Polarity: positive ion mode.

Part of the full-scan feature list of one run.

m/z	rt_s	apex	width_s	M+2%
145.933	7	2.3e1	5	-
143.959	13	2.3e1	7	-
130.967	14	3.9e1	18	-
186.962	17	2.6e1	7	-
145.935	17	2.6e1	7	-
113.965	21	5.0e1	25	-
145.931	21	2.5e1	8	-
130.968	29	4.6e1	13	-
158.961	30	5.9e1	12	-
128.954	36	3.3e1	12	-
186.958	36	2.1e1	8	-
145.935	38	2.5e1	3	-
146.165	41	8.3e1	5	-
129.139	41	2.4e1	4	-
301.896	42	4.3e1	4	-
130.019	42	2.8e1	3	-
231.927	43	8.5e1	4	-
870.824	43	8.3e1	3	56
583.896	43	6.5e1	4	-
867.838	43	6.4e1	3	-
215.916	43	6.3e1	4	-
557.860	43	6.2e1	2	-
556.861	43	5.9e1	4	-
727.862	43	5.8e1	3	-
840.838	43	5.6e1	3	-
725.866	43	5.5e1	4	-
585.884	43	5.1e1	4	-
256.938	43	4.8e1	3	-
703.799	43	4.6e1	4	-
116.987	43	4.3e1	4	-
696.876	43	3.9e1	3	-
697.870	43	3.8e1	3	-
244.871	43	3.3e1	4	-
874.794	43	3.0e1	3	-
1098.786	43	2.9e1	3	-
468.909	43	2.9e1	4	-
926.319	43	2.9e1	3	-
267.930	43	2.1e1	3	-
584.892	43	9.3e1	3	-
498.904	43	8.6e1	5	-
